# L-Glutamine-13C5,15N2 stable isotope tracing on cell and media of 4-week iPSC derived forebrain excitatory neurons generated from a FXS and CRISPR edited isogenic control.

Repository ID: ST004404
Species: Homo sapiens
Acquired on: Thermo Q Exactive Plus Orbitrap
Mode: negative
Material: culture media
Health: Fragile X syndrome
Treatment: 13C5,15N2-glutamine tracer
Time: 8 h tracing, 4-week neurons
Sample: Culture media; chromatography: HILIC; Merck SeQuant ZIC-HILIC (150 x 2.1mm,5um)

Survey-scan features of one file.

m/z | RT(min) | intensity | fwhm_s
157.123 | 2.19 | 4.4e6 | 14
192.048 | 2.21 | 1.3e7 | 10
333.092 | 2.21 | 7.0e6 | 9
289.102 | 2.21 | 2.6e6 | 9
177.091 | 2.24 | 3.1e6 | 17
143.107 | 2.26 | 1.8e6 | 14
199.115 | 2.31 | 2.4e6 | 16
242.176 | 2.33 | 1.9e6 | 7
129.091 | 2.40 | 2.3e6 | 9
115.075 | 2.43 | 3.3e6 | 17
398.088 | 2.43 | 3.2e6 | 10
135.044 | 2.45 | 2.5e7 | 20
283.119 | 2.47 | 2.0e6 | 16
106.040 | 2.57 | 3.7e7 | 7
107.035 | 2.59 | 1.6e7 | 10
83.024 | 2.59 | 9.2e6 | 12
145.051 | 2.59 | 8.4e6 | 10
131.035 | 2.59 | 5.3e6 | 10
130.040 | 2.59 | 3.7e6 | 10
148.051 | 2.59 | 3.7e6 | 10
134.035 | 2.59 | 3.6e6 | 10
157.051 | 2.59 | 3.6e6 | 10
171.067 | 2.59 | 3.6e6 | 10
118.040 | 2.59 | 3.3e6 | 10
136.051 | 2.59 | 3.1e6 | 10
121.051 | 2.59 | 2.9e6 | 12
122.035 | 2.59 | 2.7e6 | 12
159.067 | 2.59 | 2.6e6 | 10
163.062 | 2.59 | 2.6e6 | 9
123.055 | 2.59 | 2.5e6 | 12
186.078 | 2.59 | 2.3e6 | 10
107.024 | 2.59 | 2.2e6 | 10
147.067 | 2.59 | 2.2e6 | 10
90.008 | 2.59 | 1.9e6 | 10
175.062 | 2.59 | 1.9e6 | 12
93.008 | 2.59 | 1.8e6 | 10
144.056 | 2.59 | 1.8e6 | 10
189.078 | 2.59 | 1.7e6 | 10
172.062 | 2.59 | 1.6e6 | 10
108.019 | 2.59 | 1.5e6 | 9
198.078 | 2.59 | 1.5e6 | 10
146.071 | 2.59 | 1.4e6 | 10
149.046 | 2.59 | 1.4e6 | 9
94.979 | 2.76 | 2.0e6 | 174
83.024 | 2.83 | 1.5e7 | 7
131.035 | 2.86 | 8.3e6 | 12
134.035 | 2.86 | 6.4e6 | 10
92.024 | 2.86 | 6.1e6 | 10
148.051 | 2.86 | 5.8e6 | 10
136.051 | 2.86 | 4.8e6 | 10
121.051 | 2.86 | 4.5e6 | 12
90.008 | 2.86 | 4.2e6 | 10
163.062 | 2.86 | 4.0e6 | 10
93.008 | 2.86 | 3.4e6 | 9
82.040 | 2.86 | 3.4e6 | 10
144.056 | 2.86 | 2.7e6 | 12
172.062 | 2.86 | 2.6e6 | 12
189.078 | 2.86 | 2.4e6 | 10
116.024 | 2.86 | 2.2e6 | 10
173.083 | 2.86 | 2.1e6 | 12
146.035 | 2.86 | 2.1e6 | 10
138.066 | 2.86 | 2.0e6 | 10
161.046 | 2.86 | 1.8e6 | 10
119.024 | 2.86 | 1.7e6 | 10
111.019 | 2.86 | 1.7e6 | 9
210.078 | 2.86 | 1.5e6 | 12
97.039 | 2.86 | 1.5e6 | 10
134.071 | 2.86 | 1.4e6 | 10
190.073 | 2.86 | 1.4e6 | 12
107.035 | 2.88 | 2.5e7 | 12
109.040 | 2.88 | 1.4e7 | 10
145.051 | 2.88 | 1.3e7 | 10
132.056 | 2.88 | 1.3e7 | 12
91.029 | 2.88 | 1.0e7 | 10
120.056 | 2.88 | 6.6e6 | 12
157.051 | 2.88 | 5.9e6 | 12
130.040 | 2.88 | 5.9e6 | 12
118.040 | 2.88 | 5.8e6 | 12
122.035 | 2.88 | 5.4e6 | 10
105.045 | 2.88 | 5.3e6 | 12
171.067 | 2.88 | 5.2e6 | 12
82.029 | 2.88 | 5.0e6 | 10
133.051 | 2.88 | 5.0e6 | 12
159.067 | 2.88 | 4.1e6 | 12
150.066 | 2.88 | 3.9e6 | 12
123.055 | 2.88 | 3.9e6 | 12
107.024 | 2.88 | 3.9e6 | 10
186.078 | 2.88 | 3.7e6 | 12
124.051 | 2.88 | 3.7e6 | 10
99.019 | 2.88 | 3.6e6 | 7
147.067 | 2.88 | 3.5e6 | 12
81.044 | 2.88 | 3.2e6 | 12
110.035 | 2.88 | 3.2e6 | 9
175.062 | 2.88 | 3.1e6 | 12
95.024 | 2.88 | 3.0e6 | 7
108.019 | 2.88 | 2.7e6 | 7
162.066 | 2.88 | 2.6e6 | 12
121.040 | 2.88 | 2.4e6 | 10
149.046 | 2.88 | 2.4e6 | 10
198.078 | 2.88 | 2.4e6 | 12
146.071 | 2.88 | 2.2e6 | 12
187.062 | 2.88 | 2.2e6 | 12
111.055 | 2.88 | 2.1e6 | 10
177.077 | 2.88 | 2.1e6 | 12
173.046 | 2.88 | 2.1e6 | 10
86.023 | 2.88 | 2.1e6 | 14
137.035 | 2.88 | 2.0e6 | 10
108.055 | 2.88 | 2.0e6 | 10
98.024 | 2.88 | 2.0e6 | 19
125.035 | 2.88 | 1.9e6 | 7
94.003 | 2.88 | 1.9e6 | 7
160.051 | 2.88 | 1.8e6 | 12
114.019 | 2.88 | 1.8e6 | 9
202.073 | 2.88 | 1.8e6 | 12
96.055 | 2.88 | 1.7e6 | 10
117.020 | 2.88 | 1.7e6 | 7
213.089 | 2.88 | 1.7e6 | 12
76.003 | 2.88 | 1.6e6 | 7
150.030 | 2.88 | 1.6e6 | 10
158.046 | 2.88 | 1.5e6 | 12
120.019 | 2.88 | 1.5e6 | 9
184.062 | 2.88 | 1.5e6 | 10
216.089 | 2.88 | 1.5e6 | 12
138.030 | 2.88 | 1.4e6 | 7
152.046 | 2.88 | 1.4e6 | 9
123.019 | 2.88 | 1.4e6 | 10
101.060 | 2.95 | 4.6e6 | 32
106.040 | 3.03 | 4.0e7 | 4
83.024 | 3.03 | 1.1e7 | 6
91.029 | 3.03 | 6.1e6 | 7
82.040 | 3.03 | 2.4e6 | 4
121.028 | 3.15 | 9.2e6 | 29
106.040 | 3.27 | 7.4e6 | 10
183.066 | 3.29 | 2.1e6 | 20
94.979 | 3.36 | 2.1e6 | 36
145.051 | 3.41 | 2.1e6 | 9
91.029 | 3.41 | 1.8e6 | 10
131.035 | 3.41 | 1.4e6 | 10
83.024 | 3.51 | 6.8e6 | 4
106.040 | 3.53 | 6.1e7 | 7
91.029 | 3.53 | 8.8e6 | 9
92.024 | 3.53 | 5.9e6 | 7
82.029 | 3.53 | 5.7e6 | 7
130.040 | 3.53 | 4.9e6 | 4
122.035 | 3.53 | 4.7e6 | 7
105.045 | 3.53 | 4.5e6 | 10
136.051 | 3.53 | 4.5e6 | 4
82.040 | 3.53 | 3.9e6 | 6
124.051 | 3.53 | 3.8e6 | 7
123.055 | 3.53 | 3.7e6 | 7
107.024 | 3.53 | 3.5e6 | 4
110.035 | 3.53 | 3.1e6 | 7
99.019 | 3.53 | 3.1e6 | 4
81.045 | 3.53 | 3.0e6 | 9
95.024 | 3.53 | 2.8e6 | 4
108.019 | 3.53 | 2.7e6 | 6
93.008 | 3.53 | 2.5e6 | 7
86.023 | 3.53 | 2.4e6 | 4
111.055 | 3.53 | 2.2e6 | 9
121.040 | 3.53 | 2.2e6 | 9
138.066 | 3.53 | 2.1e6 | 7
98.024 | 3.53 | 2.0e6 | 47
94.003 | 3.53 | 1.9e6 | 6
125.035 | 3.53 | 1.8e6 | 7
114.019 | 3.53 | 1.8e6 | 6
116.024 | 3.53 | 1.8e6 | 7
137.035 | 3.53 | 1.8e6 | 9
111.019 | 3.53 | 1.6e6 | 6
97.039 | 3.53 | 1.5e6 | 7
117.020 | 3.53 | 1.5e6 | 4
76.987 | 3.53 | 1.4e6 | 6
76.003 | 3.53 | 1.4e6 | 6
87.044 | 3.60 | 1.4e6 | 36
94.979 | 3.68 | 2.4e6 | 11
99.019 | 3.70 | 2.2e6 | 7
106.040 | 3.80 | 4.4e7 | 7
83.024 | 3.80 | 1.4e7 | 24
82.029 | 3.80 | 4.7e6 | 36
136.051 | 3.80 | 3.0e6 | 6
86.023 | 3.80 | 2.0e6 | 37
114.019 | 3.80 | 1.5e6 | 36
125.035 | 3.80 | 1.5e6 | 36
136.051 | 3.87 | 3.4e6 | 4
106.040 | 3.99 | 5.8e7 | 9
107.035 | 3.99 | 2.3e7 | 24
76.987 | 3.99 | 1.6e6 | 10
107.024 | 4.04 | 3.2e6 | 36
108.056 | 4.04 | 1.6e6 | 37
161.046 | 4.04 | 1.5e6 | 22
132.056 | 4.06 | 1.2e7 | 37
118.040 | 4.06 | 5.4e6 | 36
121.051 | 4.06 | 4.0e6 | 32
144.056 | 4.06 | 2.3e6 | 37
198.078 | 4.06 | 2.2e6 | 30
116.024 | 4.06 | 1.8e6 | 32
173.046 | 4.06 | 1.7e6 | 32
133.040 | 4.06 | 1.6e6 | 22
158.046 | 4.06 | 1.4e6 | 29
109.040 | 4.13 | 1.3e7 | 37
83.024 | 4.13 | 1.2e7 | 7
